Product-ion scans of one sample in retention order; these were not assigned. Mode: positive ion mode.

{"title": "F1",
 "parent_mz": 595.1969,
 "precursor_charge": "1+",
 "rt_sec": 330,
 "peaks": [[255.065,24],[269.117,83],[283.132,30],[284.140,46],[297.112,46],[298.119,73],[299.126,25],[311.127,28],[312.135,100],[313.143,69]]}

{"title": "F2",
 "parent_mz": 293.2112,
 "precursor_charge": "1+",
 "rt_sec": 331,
 "peaks": [[67.055,55],[79.055,50],[81.070,65],[93.070,54],[95.049,83],[95.086,50],[107.086,49],[111.044,83],[149.096,48],[293.211,100]]}

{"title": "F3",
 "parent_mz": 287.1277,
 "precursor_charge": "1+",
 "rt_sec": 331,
 "peaks": [[241.122,22],[242.125,2],[243.138,13],[244.141,2],[269.117,100],[270.120,12],[287.128,49]]}

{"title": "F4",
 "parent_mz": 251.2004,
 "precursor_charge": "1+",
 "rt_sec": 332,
 "peaks": [[55.019,69],[55.055,52],[67.055,59],[81.070,72],[93.070,50],[95.086,61],[107.086,46],[109.101,47],[121.101,37],[125.096,100]]}

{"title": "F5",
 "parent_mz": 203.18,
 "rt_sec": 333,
 "peaks": [[81.070,29],[95.086,68],[105.070,48],[107.086,29],[109.102,43],[119.086,50],[133.101,44],[147.117,91],[161.133,30],[203.180,100]]}

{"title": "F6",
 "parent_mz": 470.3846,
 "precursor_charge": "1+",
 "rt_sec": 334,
 "peaks": [[60.045,100],[67.055,8],[69.070,8],[81.070,12],[95.086,13],[109.101,9],[198.149,23],[216.159,53],[280.263,19],[298.274,11]]}

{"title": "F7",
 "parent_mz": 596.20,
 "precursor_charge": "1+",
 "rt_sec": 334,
 "peaks": [[223.111,11],[251.106,14],[253.122,12],[269.117,35],[279.101,16],[283.132,45],[284.136,14],[311.127,56],[312.134,100],[313.139,33]]}

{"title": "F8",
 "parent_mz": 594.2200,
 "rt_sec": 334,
 "peaks": [[223.111,11],[251.106,16],[269.117,52],[279.101,27],[283.132,47],[296.104,17],[297.111,28],[298.118,15],[311.127,70],[312.135,100]]}

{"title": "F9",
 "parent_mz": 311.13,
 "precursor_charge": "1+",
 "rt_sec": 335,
 "peaks": [[223.112,71],[241.122,11],[251.106,62],[252.112,13],[253.122,10],[269.117,65],[279.101,24],[283.133,100],[284.136,13],[311.128,26]]}

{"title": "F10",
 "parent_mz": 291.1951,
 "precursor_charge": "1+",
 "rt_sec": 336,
 "peaks": [[55.055,14],[67.055,27],[79.055,23],[81.070,21],[93.070,23],[95.086,14],[107.086,26],[109.101,15],[165.091,100],[291.195,64]]}

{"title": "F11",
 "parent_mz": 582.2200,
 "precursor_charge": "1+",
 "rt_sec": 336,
 "peaks": [[227.107,18],[255.102,100],[256.105,27],[269.117,4],[283.096,12],[284.101,7],[295.096,8],[297.112,6],[298.119,10],[299.125,7]]}

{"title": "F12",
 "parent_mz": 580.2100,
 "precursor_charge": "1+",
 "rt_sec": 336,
 "peaks": [[227.107,13],[255.102,100],[267.102,3],[269.117,4],[283.097,30],[284.102,4],[295.097,6],[297.112,5],[298.120,22],[299.126,4]]}

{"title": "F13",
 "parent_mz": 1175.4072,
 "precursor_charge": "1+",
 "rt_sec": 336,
 "peaks": [[251.107,6],[253.122,6],[255.102,5],[269.117,9],[279.102,11],[281.117,7],[283.133,27],[311.128,100],[312.135,78],[313.142,18]]}

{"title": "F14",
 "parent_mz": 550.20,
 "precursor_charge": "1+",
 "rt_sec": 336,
 "peaks": [[227.107,30],[239.107,13],[241.086,38],[255.102,55],[256.105,17],[267.102,13],[281.117,17],[283.097,17],[295.097,100],[296.100,38]]}

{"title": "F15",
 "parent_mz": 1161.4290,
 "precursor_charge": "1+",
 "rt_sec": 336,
 "peaks": [[227.107,7],[255.102,100],[256.105,9],[269.118,3],[283.097,21],[284.102,4],[295.097,9],[297.112,11],[298.120,9],[299.127,6]]}

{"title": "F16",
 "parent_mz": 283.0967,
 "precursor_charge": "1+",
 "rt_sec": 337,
 "peaks": [[223.112,3],[227.107,2],[240.078,26],[241.083,4],[255.101,100],[256.105,11],[283.097,28]]}

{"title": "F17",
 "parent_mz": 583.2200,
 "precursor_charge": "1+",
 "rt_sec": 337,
 "peaks": [[227.107,21],[228.110,16],[255.101,100],[256.105,94],[257.108,21],[283.096,10],[284.100,13],[296.100,7],[298.118,12],[299.123,12]]}

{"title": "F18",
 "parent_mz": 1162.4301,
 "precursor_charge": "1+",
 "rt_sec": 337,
 "peaks": [[227.107,7],[255.101,100],[256.105,20],[269.117,3],[283.096,18],[284.101,6],[295.096,8],[297.112,11],[298.119,8],[299.127,7]]}

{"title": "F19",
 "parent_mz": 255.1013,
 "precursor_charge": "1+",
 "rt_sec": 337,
 "peaks": [[195.080,5],[196.088,3],[209.096,5],[212.083,9],[224.083,3],[227.106,100],[228.110,12],[240.078,23],[241.082,3],[255.101,81]]}

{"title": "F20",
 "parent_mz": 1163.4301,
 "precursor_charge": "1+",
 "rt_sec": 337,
 "peaks": [[227.107,8],[255.102,100],[256.105,40],[257.108,5],[283.097,18],[284.101,10],[295.097,9],[297.112,10],[298.118,11],[299.126,8]]}

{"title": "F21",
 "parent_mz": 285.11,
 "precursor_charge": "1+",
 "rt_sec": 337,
 "peaks": [[226.099,19],[229.122,11],[241.083,10],[241.122,6],[242.094,11],[256.105,25],[257.118,55],[258.121,6],[270.089,23],[285.112,100]]}

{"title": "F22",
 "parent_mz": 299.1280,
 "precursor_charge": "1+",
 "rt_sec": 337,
 "peaks": [[227.107,14],[239.107,100],[240.111,13],[255.102,65],[256.106,25],[267.102,56],[268.109,30],[271.097,19],[284.104,65],[299.126,28]]}

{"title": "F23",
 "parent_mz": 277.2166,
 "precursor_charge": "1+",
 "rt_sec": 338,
 "peaks": [[67.055,37],[79.055,35],[81.070,43],[93.070,67],[95.086,35],[107.086,46],[121.101,100],[135.117,57],[149.133,18],[277.217,25]]}

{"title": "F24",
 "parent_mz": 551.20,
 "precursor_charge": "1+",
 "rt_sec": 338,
 "peaks": [[227.107,31],[228.110,26],[229.123,29],[241.086,38],[242.089,29],[255.102,49],[256.105,48],[295.097,85],[296.100,100],[297.103,23]]}

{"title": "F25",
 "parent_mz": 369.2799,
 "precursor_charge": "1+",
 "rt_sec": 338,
 "peaks": [[81.070,51],[95.086,52],[123.117,100],[135.117,39],[137.132,41],[209.133,49],[323.274,84],[333.258,49],[351.269,80],[369.279,41]]}

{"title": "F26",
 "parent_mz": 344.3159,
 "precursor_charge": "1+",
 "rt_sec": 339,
 "peaks": [[60.045,100],[69.070,6],[81.070,6],[83.086,7],[88.076,62],[95.086,7],[264.269,6],[270.278,7],[282.279,31],[300.289,12]]}

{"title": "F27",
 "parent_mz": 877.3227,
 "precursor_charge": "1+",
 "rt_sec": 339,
 "peaks": [[252.114,9],[255.101,45],[267.101,29],[268.108,17],[282.125,100],[283.096,50],[283.129,22],[284.101,9],[295.096,14],[296.140,11]]}

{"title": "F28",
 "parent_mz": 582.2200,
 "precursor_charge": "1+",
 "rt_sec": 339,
 "peaks": [[227.106,17],[255.101,100],[256.105,28],[269.117,8],[283.096,13],[284.100,9],[295.096,7],[297.112,5],[298.119,10],[299.124,7]]}

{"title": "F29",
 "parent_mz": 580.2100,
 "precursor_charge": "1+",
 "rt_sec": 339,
 "peaks": [[227.106,12],[255.101,100],[256.106,4],[269.116,6],[283.096,41],[284.100,5],[295.096,6],[297.112,5],[298.120,34],[299.125,5]]}

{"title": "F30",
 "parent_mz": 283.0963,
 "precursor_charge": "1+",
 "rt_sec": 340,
 "peaks": [[240.078,27],[241.082,4],[255.101,100],[256.105,11],[268.108,3],[283.096,28]]}

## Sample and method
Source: Euphorbiaceae
Acquired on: Q-Exactive Plus
Preparation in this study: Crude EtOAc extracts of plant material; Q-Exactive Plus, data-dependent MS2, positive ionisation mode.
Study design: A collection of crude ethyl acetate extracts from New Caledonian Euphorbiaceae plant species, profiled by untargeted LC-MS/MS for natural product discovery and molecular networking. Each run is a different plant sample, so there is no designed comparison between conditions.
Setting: New Caledonia
Material: plant crude extract
Extract: ethyl acetate
Method: Q-Exactive Plus, ddMS2, positive mode
Data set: New Caledonian Euphorbiaceae part1
Tags: euphorbiaceae, new-caledonia
Repository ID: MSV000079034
